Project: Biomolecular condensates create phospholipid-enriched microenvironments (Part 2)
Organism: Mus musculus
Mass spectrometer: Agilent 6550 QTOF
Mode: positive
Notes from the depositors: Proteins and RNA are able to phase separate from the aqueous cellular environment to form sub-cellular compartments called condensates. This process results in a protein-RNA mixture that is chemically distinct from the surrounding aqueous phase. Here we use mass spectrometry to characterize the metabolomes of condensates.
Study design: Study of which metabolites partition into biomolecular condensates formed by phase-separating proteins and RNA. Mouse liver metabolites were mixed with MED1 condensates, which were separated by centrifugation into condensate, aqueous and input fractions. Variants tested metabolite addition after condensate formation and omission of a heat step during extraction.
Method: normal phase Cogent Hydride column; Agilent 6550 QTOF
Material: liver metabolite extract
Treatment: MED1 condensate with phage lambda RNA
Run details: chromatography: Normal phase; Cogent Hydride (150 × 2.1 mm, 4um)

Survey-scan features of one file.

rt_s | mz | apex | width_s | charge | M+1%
8 | 143.1 | 1.8e3 | 5 | - | -
8 | 281.3 | 7.8e2 | 6 | - | -
9 | 345.3 | 8.2e2 | 8 | - | -
9 | 435.4 | 6.2e2 | 6 | - | -
9 | 507.5 | 5.7e2 | 6 | - | -
10 | 242.2 | 1.6e3 | 13 | - | -
10 | 263.2 | 1.1e3 | 11 | - | -
10 | 268.2 | 6.8e2 | 18 | - | -
10 | 348.3 | 5.7e2 | 11 | - | -
11 | 399.4 | 2.0e3 | 9 | - | -
11 | 169.2 | 1.1e3 | 15 | - | -
11 | 382.4 | 1.1e3 | 6 | - | -
11 | 316.3 | 1.0e3 | 15 | - | -
11 | 484.5 | 8.1e2 | 15 | - | -
11 | 403.3 | 6.2e2 | 8 | - | -
12 | 371.3 | 4.5e3 | 17 | - | -
12 | 111.1 | 2.3e3 | 4 | - | -
12 | 413.4 | 9.8e2 | 27 | - | -
12 | 331.3 | 9.3e2 | 19 | - | -
13 | 353.3 | 2.6e3 | 9 | - | -
13 | 123.1 | 2.3e3 | 13 | - | -
13 | 284.3 | 1.7e3 | 10 | - | -
13 | 427.4 | 1.6e3 | 15 | - | -
13 | 354.3 | 1.4e3 | 7 | - | -
13 | 346.3 | 1.1e3 | 10 | - | -
13 | 198.1 | 9.6e2 | 19 | - | -
13 | 200.2 | 9.3e2 | 6 | - | -
13 | 304.2 | 8.5e2 | 5 | - | -
13 | 245.2 | 8.3e2 | 14 | - | -
13 | 553.5 | 8.1e2 | 9 | - | -
13 | 469.5 | 7.7e2 | 8 | - | -
13 | 417.3 | 7.4e2 | 12 | - | -
13 | 253.3 | 7.3e2 | 14 | - | -
14 | 157.1 | 2.6e3 | 10 | - | -
14 | 443.4 | 8.0e2 | 8 | - | -
15 | 314.3 | 5.3e3 | 12 | - | -
15 | 416.4 | 1.5e3 | 4 | - | -
15 | 397.4 | 1.4e3 | 14 | - | -
15 | 326.3 | 1.3e3 | 12 | - | -
15 | 151.1 | 1.2e3 | 11 | - | -
15 | 456.4 | 1.1e3 | 27 | - | -
15 | 387.3 | 8.1e2 | 13 | - | -
15 | 461.3 | 8.1e2 | 10 | - | -
16 | 181.1 | 3.0e3 | 13 | - | -
16 | 143.1 | 2.0e3 | 14 | - | -
16 | 496.5 | 2.0e3 | 15 | 1 | 38
16 | 382.4 | 1.6e3 | 16 | - | -
16 | 335.3 | 1.4e3 | 5 | - | -
16 | 421.4 | 1.3e3 | 15 | - | -
16 | 133.1 | 1.2e3 | 11 | - | -
16 | 345.3 | 1.1e3 | 11 | - | -
16 | 437.4 | 1.1e3 | 13 | - | -
16 | 368.3 | 9.7e2 | 6 | - | -
16 | 278.2 | 9.5e2 | 20 | - | -
16 | 196.1 | 8.5e2 | 11 | - | -
16 | 421.4 | 8.3e2 | 12 | - | -
16 | 306.2 | 7.6e2 | 15 | - | -
16 | 514.4 | 7.0e2 | 8 | - | -
16 | 361.3 | 6.3e2 | 13 | - | -
16 | 465.5 | 6.2e2 | 6 | - | -
17 | 426.4 | 2.3e3 | 8 | - | -
17 | 344.3 | 9.9e2 | 12 | - | -
17 | 485.4 | 7.8e2 | 11 | - | -
17 | 289.2 | 7.0e2 | 13 | - | -
17 | 542.5 | 6.2e2 | 10 | - | -
18 | 314.3 | 4.4e3 | 6 | - | -
18 | 152.1 | 1.7e3 | 18 | - | -
18 | 256.2 | 1.3e3 | 11 | - | -
18 | 200.2 | 1.3e3 | 8 | - | -
18 | 259.2 | 1.0e3 | 14 | - | -
18 | 403.3 | 9.2e2 | 16 | - | -
18 | 249.2 | 9.2e2 | 6 | - | -
18 | 226.2 | 7.3e2 | 10 | - | -
19 | 269.2 | 6.1e3 | 9 | - | -
19 | 155.1 | 3.0e3 | 10 | - | -
19 | 257.2 | 2.3e3 | 11 | - | -
19 | 424.4 | 9.1e2 | 7 | - | -
19 | 608.6 | 6.9e2 | 11 | - | -
20 | 298.3 | 1.6e3 | 5 | - | -
20 | 416.4 | 1.1e3 | 6 | - | -
20 | 319.3 | 8.0e2 | 14 | - | -
21 | 130.2 | 2.4e3 | 18 | - | -
21 | 178.1 | 9.1e2 | 6 | - | -
21 | 359.3 | 8.9e2 | 13 | - | -
21 | 135.1 | 7.4e2 | 17 | - | -
22 | 158.2 | 5.0e3 | 5 | - | -
22 | 223.2 | 2.3e3 | 6 | - | -
22 | 95.1 | 2.3e3 | 5 | - | -
22 | 225.2 | 2.1e3 | 9 | - | -
22 | 188.2 | 8.5e2 | 13 | - | -
22 | 172.1 | 8.3e2 | 9 | - | -
22 | 234.2 | 7.7e2 | 11 | - | -
22 | 389.3 | 7.5e2 | 7 | - | -
22 | 486.4 | 7.2e2 | 14 | - | -
22 | 394.4 | 6.6e2 | 8 | - | -
23 | 181.1 | 2.5e3 | 9 | - | -
23 | 428.4 | 2.2e3 | 15 | - | -
23 | 395.4 | 2.1e3 | 20 | - | -
23 | 214.2 | 1.7e3 | 8 | - | -
23 | 270.2 | 1.5e3 | 11 | - | -
23 | 124.1 | 1.4e3 | 16 | - | -
23 | 496.5 | 1.3e3 | 10 | - | -
23 | 511.5 | 1.1e3 | 15 | - | -
23 | 263.2 | 1.1e3 | 14 | - | -
23 | 354.3 | 1.1e3 | 5 | - | -
23 | 321.3 | 8.8e2 | 15 | - | -
23 | 305.2 | 8.4e2 | 18 | - | -
23 | 431.3 | 7.1e2 | 20 | - | -
24 | 151.1 | 1.2e3 | 5 | - | -
24 | 360.3 | 1.1e3 | 17 | - | -
25 | 482.5 | 1.4e3 | 12 | - | -
25 | 500.4 | 7.1e2 | 8 | - | -
25 | 449.4 | 6.8e2 | 5 | - | -
25 | 248.2 | 6.5e2 | 6 | - | -
25 | 446.3 | 6.5e2 | 8 | - | -
26 | 246.2 | 1.9e3 | 7 | - | -
26 | 309.2 | 1.7e3 | 11 | - | -
26 | 165.1 | 1.4e3 | 8 | - | -
26 | 509.5 | 1.1e3 | 10 | - | -
26 | 149.1 | 9.3e2 | 13 | - | -
26 | 410.4 | 8.7e2 | 11 | - | -
26 | 254.2 | 8.1e2 | 5 | - | -
26 | 441.4 | 8.0e2 | 10 | - | -
26 | 113.1 | 7.0e2 | 5 | - | -
27 | 269.2 | 5.2e3 | 5 | - | -
27 | 371.3 | 5.1e3 | 8 | - | -
27 | 368.3 | 1.2e3 | 13 | - | -
27 | 393.4 | 1.1e3 | 12 | - | -
27 | 195.2 | 1.1e3 | 17 | - | -
27 | 523.5 | 1.0e3 | 26 | - | -
27 | 582.5 | 9.7e2 | 12 | - | -
27 | 459.3 | 9.6e2 | 14 | - | -
27 | 93.1 | 9.5e2 | 14 | - | -
27 | 338.3 | 9.4e2 | 6 | - | -
27 | 510.5 | 9.0e2 | 10 | - | -
27 | 465.4 | 8.6e2 | 10 | - | -
27 | 468.5 | 8.4e2 | 6 | - | -
27 | 525.5 | 7.5e2 | 19 | - | -
27 | 556.5 | 6.5e2 | 6 | - | -
28 | 416.4 | 1.1e3 | 6 | - | -
28 | 307.2 | 8.9e2 | 7 | - | -
28 | 407.4 | 8.8e2 | 20 | - | -
28 | 580.6 | 7.0e2 | 8 | - | -
29 | 158.2 | 3.9e3 | 11 | - | -
29 | 157.1 | 2.0e3 | 11 | - | -
29 | 222.1 | 2.0e3 | 7 | - | -
29 | 326.3 | 1.3e3 | 8 | - | -
29 | 495.5 | 1.0e3 | 19 | - | -
29 | 554.5 | 9.4e2 | 13 | - | -
29 | 177.1 | 9.2e2 | 6 | - | -
29 | 566.5 | 9.0e2 | 23 | - | -
29 | 428.4 | 8.7e2 | 10 | - | -
29 | 401.3 | 7.6e2 | 8 | - | -
29 | 438.4 | 7.5e2 | 11 | - | -
29 | 281.3 | 6.5e2 | 9 | - | -
29 | 366.3 | 6.3e2 | 15 | - | -
30 | 46.1 | 2.8e3 | 11 | - | -
30 | 402.3 | 1.3e3 | 14 | - | -
30 | 444.4 | 9.2e2 | 9 | - | -
30 | 451.4 | 8.7e2 | 16 | - | -
30 | 389.3 | 8.6e2 | 11 | - | -
31 | 211.1 | 1.6e3 | 6 | - | -
31 | 470.4 | 1.3e3 | 9 | - | -
31 | 172.1 | 1.0e3 | 5 | - | -
31 | 169.2 | 9.2e2 | 7 | - | -
31 | 368.4 | 7.7e2 | 5 | - | -
31 | 334.3 | 5.9e2 | 8 | - | -
32 | 386.3 | 2.5e3 | 5 | - | -
32 | 369.3 | 1.9e3 | 5 | - | -
32 | 426.4 | 1.4e3 | 10 | - | -
32 | 498.5 | 1.3e3 | 22 | - | -
35 | 391.2 | 3.2e4 | 6 | 1 | 29
36 | 363.3 | 2.9e4 | 4 | - | -
36 | 353.3 | 2.9e4 | 4 | - | -
36 | 118.1 | 2.6e4 | 17 | - | -
36 | 400.3 | 2.3e4 | 8 | - | -
36 | 412.4 | 1.5e4 | 43 | - | -
36 | 983.1 | 1.2e4 | 7 | - | -
37 | 437.1 | 3.2e4 | 13 | 1 | 43
37 | 675.1 | 3.2e4 | 5 | 1 | 44
37 | 665.8 | 2.9e4 | 5 | - | -
37 | 667.8 | 2.6e4 | 5 | - | -
37 | 377.1 | 2.5e4 | 12 | - | -
37 | 367.3 | 2.5e4 | 21 | - | -
37 | 342.3 | 2.4e4 | 5 | - | -
37 | 355.9 | 2.3e4 | 10 | - | -
37 | 129.1 | 2.1e4 | 8 | - | -
37 | 302.0 | 2.1e4 | 9 | - | -
37 | 332.2 | 1.8e4 | 3 | - | -
37 | 465.1 | 1.7e4 | 14 | - | -
37 | 406.0 | 1.7e4 | 8 | - | -
37 | 331.1 | 1.7e4 | 14 | - | -
37 | 288.2 | 1.7e4 | 42 | - | -
37 | 428.4 | 1.6e4 | 8 | - | -
37 | 385.3 | 1.6e4 | 18 | - | -
37 | 147.1 | 1.4e4 | 12 | - | -
37 | 677.1 | 1.4e4 | 4 | - | -
37 | 660.1 | 1.4e4 | 4 | - | -
37 | 426.4 | 1.4e4 | 7 | - | -
37 | 281.2 | 1.2e4 | 31 | - | -
